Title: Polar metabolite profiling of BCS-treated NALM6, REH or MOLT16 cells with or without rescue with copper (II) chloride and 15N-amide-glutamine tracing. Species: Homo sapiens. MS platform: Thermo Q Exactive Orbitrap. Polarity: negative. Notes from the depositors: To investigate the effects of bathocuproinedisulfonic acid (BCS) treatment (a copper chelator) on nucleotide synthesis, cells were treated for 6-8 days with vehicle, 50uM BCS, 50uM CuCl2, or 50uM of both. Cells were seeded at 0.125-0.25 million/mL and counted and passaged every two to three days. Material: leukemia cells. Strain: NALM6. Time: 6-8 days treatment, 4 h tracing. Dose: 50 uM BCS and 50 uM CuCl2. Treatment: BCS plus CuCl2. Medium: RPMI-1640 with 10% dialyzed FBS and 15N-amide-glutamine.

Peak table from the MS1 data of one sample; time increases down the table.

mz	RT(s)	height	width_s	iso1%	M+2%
127.005	1144	1.9e5	12	-	-
288.888	1144	1.9e5	20	-	-
271.938	1144	1.8e5	4	-	-
600.818	1144	1.7e5	9	-	-
652.790	1145	2.1e6	23	16	48
294.772	1145	2.4e5	22	-	-
295.907	1145	2.9e6	29	-	-
204.972	1145	2.7e6	33	-	-
844.722	1145	2.6e6	25	13	-
230.937	1145	2.1e6	29	-	-
877.708	1145	2.0e6	26	18	-
897.705	1145	1.7e6	23	-	-
908.707	1145	1.7e6	23	-	-
82.975	1145	1.7e6	32	-	-
758.754	1145	1.3e6	19	-	-
802.738	1145	1.2e6	33	-	-
950.686	1145	1.1e6	25	-	-
970.683	1145	1.1e6	22	-	-
560.317	1145	9.5e5	18	72	-
838.057	1145	9.3e5	41	-	-
482.872	1145	8.0e5	23	-	-
580.313	1145	7.4e5	10	56	-
614.802	1145	7.2e5	23	-	-
296.919	1145	6.6e5	22	-	-
124.003	1145	6.0e5	16	-	-
343.897	1145	5.9e5	20	-	-
696.771	1145	5.2e5	16	-	-
845.225	1145	4.8e5	25	71	-
163.995	1145	4.6e5	35	-	-
180.928	1145	4.6e5	33	-	-
294.918	1145	4.5e5	25	-	-
590.816	1145	3.8e5	4	-	-
732.428	1145	3.2e5	9	-	-
803.070	1145	3.1e5	12	-	-
420.865	1145	3.1e5	20	-	-
692.783	1145	2.9e5	22	-	-
481.888	1145	2.7e5	21	-	-
129.032	1145	2.1e5	379	-	-
369.387	1145	2.1e5	13	-	-
354.893	1145	2.0e5	10	-	-
85.752	1145	1.8e5	12	-	-
73.728	1145	1.8e5	28	-	-
613.299	1147	1.1e6	17	14	-
228.944	1147	9.3e5	29	-	-
400.896	1147	7.3e5	25	-	-
686.278	1147	7.1e5	20	-	-
294.921	1147	6.2e5	28	-	-
400.890	1147	5.1e5	22	-	-
453.851	1147	2.3e6	23	-	-
825.730	1147	1.6e6	22	52	-
484.851	1147	1.4e6	23	-	-
983.673	1147	1.1e6	28	-	-
480.854	1147	1.1e6	24	-	-
789.405	1147	1.1e6	38	-	-
739.260	1147	1.0e6	19	57	-
190.956	1147	8.1e5	33	-	-
772.246	1147	7.7e5	19	-	-
228.923	1147	6.6e5	28	-	-
866.718	1147	4.5e5	12	-	-
228.842	1147	4.3e5	12	-	-
122.974	1147	4.2e5	26	-	-
82.973	1147	3.4e5	26	-	-
468.856	1147	3.4e5	23	-	-
335.398	1147	2.9e5	21	-	-
767.748	1147	2.9e5	12	-	-
400.904	1147	2.8e5	22	-	-
372.894	1147	2.7e5	40	-	-
684.109	1147	2.7e5	13	-	-
122.933	1147	2.4e5	13	-	-
294.768	1147	2.3e5	4	-	-
400.651	1147	1.9e5	4	-	-
248.896	1147	1.8e5	4	-	-
434.856	1147	1.8e5	4	-	-
270.929	1148	6.7e5	27	-	-
633.796	1148	6.6e5	16	-	-
526.829	1148	2.2e6	18	9	-
416.900	1148	1.5e6	20	-	-
256.927	1148	9.3e5	25	-	-
134.975	1148	6.7e5	32	-	-
792.242	1148	6.2e5	26	-	-
522.864	1148	4.3e5	19	-	-
402.884	1148	4.1e5	26	-	-
932.696	1148	4.0e5	20	-	-
408.884	1148	3.3e5	7	-	-
228.917	1148	3.3e5	4	-	-
454.352	1148	3.0e5	16	-	-
951.188	1148	3.0e5	19	-	-
588.836	1148	2.7e5	13	-	-
205.967	1148	2.6e5	9	-	-
150.964	1148	2.6e5	38	-	-
73.978	1148	2.5e5	12	-	-
898.708	1148	2.4e5	10	-	-
567.831	1148	2.1e5	12	-	-
230.948	1148	2.1e5	13	-	-
507.836	1149	1.4e6	24	53	-
257.982	1149	9.8e5	6	-	-
375.923	1149	3.7e5	25	-	-
416.948	1149	3.7e5	7	-	-
401.370	1150	2.7e6	23	-	-
348.388	1150	2.6e6	23	64	-
163.017	1150	6.5e5	20	-	-
229.025	1150	5.0e5	16	-	-
979.344	1150	3.7e5	9	-	-
527.332	1150	3.5e5	13	-	-
100.002	1150	3.3e5	22	-	-
306.922	1150	3.2e5	13	-	-
401.083	1150	2.8e5	5	-	-
246.943	1150	2.7e5	18	-	-
746.751	1150	2.6e5	7	-	-
335.060	1150	2.5e5	15	-	-
334.924	1150	2.5e5	25	-	-
458.828	1150	2.3e5	6	-	-
384.876	1150	2.2e5	10	-	-
400.833	1150	1.8e5	26	-	-
268.937	1150	1.8e5	10	-	-
648.119	1151	1.9e5	21	-	-
272.922	1151	2.1e6	10	-	-
767.414	1151	1.4e6	14	-	-
162.967	1151	9.0e5	30	-	-
825.227	1151	6.1e5	25	-	-
825.061	1151	4.6e5	14	-	-
165.975	1151	4.5e5	19	-	-
315.402	1151	4.2e5	14	-	-
378.887	1151	3.7e5	24	-	-
162.971	1151	3.7e5	17	-	-
878.210	1151	3.6e5	35	-	-
754.752	1151	3.1e5	12	-	-
295.039	1151	2.8e5	12	-	-
683.775	1151	2.7e5	12	-	-
294.926	1151	2.4e5	16	-	-
99.007	1151	2.3e5	20	-	-
98.025	1151	2.1e5	9	-	-
268.940	1151	2.0e5	20	-	-
388.888	1151	2.0e5	17	-	-
661.450	1151	1.9e5	17	-	-
76.200	1151	1.9e5	7	-	-
270.943	1153	2.1e6	29	-	-
203.987	1153	1.9e6	35	-	-
243.980	1153	3.3e5	23	-	-
760.753	1153	2.3e5	17	-	-
70.313	1153	2.2e5	10	-	-
122.964	1153	2.0e5	6	-	-
294.882	1153	1.9e5	4	-	-
803.404	1154	2.4e5	10	-	-
162.907	1156	5.2e5	12	-	-
228.842	1156	4.2e5	10	-	-
845.725	1156	3.0e5	9	-	-
228.917	1156	2.7e5	6	-	-
790.073	1156	2.2e5	6	-	-
334.737	1156	2.0e5	15	-	-
400.659	1156	1.9e5	13	-	-
188.872	1156	1.9e5	10	-	-
211.954	1156	1.7e5	9	-	-
803.070	1157	4.3e5	9	-	-
739.760	1157	3.4e5	6	-	-
732.427	1157	2.9e5	12	-	-
101.990	1157	2.4e5	29	-	-
228.838	1157	2.2e5	3	-	-
478.858	1157	2.1e5	28	-	-
122.933	1157	2.0e5	9	-	-
878.711	1157	1.9e5	7	-	-
356.905	1157	1.9e5	12	-	-
684.109	1157	1.8e5	7	-	-
257.982	1158	1.2e6	3	-	-
306.986	1158	5.5e5	3	-	-
102.991	1158	2.0e5	13	-	-
162.955	1160	6.4e5	15	-	-
944.021	1160	3.2e5	15	-	-
838.392	1160	2.5e5	13	-	-
931.192	1160	1.8e5	15	-	-
162.908	1161	3.2e5	7	-	-
860.714	1161	2.4e5	12	-	-
873.713	1163	3.3e5	17	-	-
99.009	1163	2.8e5	10	-	-
200.959	1163	2.2e5	31	-	-
266.930	1164	2.7e5	49	-	-
257.982	1166	3.6e5	3	-	-
754.417	1166	2.4e5	10	-	-
860.381	1166	2.1e5	13	-	-
979.343	1166	2.0e5	15	-	-
122.965	1166	1.9e5	13	-	-
803.070	1167	2.1e5	4	-	-
808.061	1173	2.0e5	6	-	-
865.371	1173	2.0e5	6	-	-
878.706	1173	1.9e5	10	-	-
257.982	1174	3.0e5	3	-	-
746.745	1175	4.7e5	9	-	-
620.785	1175	4.2e5	9	10	-
726.749	1175	3.8e5	9	-	-
779.731	1175	2.9e5	9	-	-
832.713	1175	2.9e5	7	-	-
852.712	1175	2.8e5	10	21	-
799.728	1175	2.7e5	7	26	-
885.695	1175	2.0e5	7	-	-
905.693	1175	1.7e5	7	-	-
938.677	1175	1.7e5	7	-	-
794.728	1175	1.7e5	7	-	-
673.767	1176	4.0e5	7	23	-
693.763	1176	3.6e5	7	19	-
640.781	1176	3.3e5	9	19	-
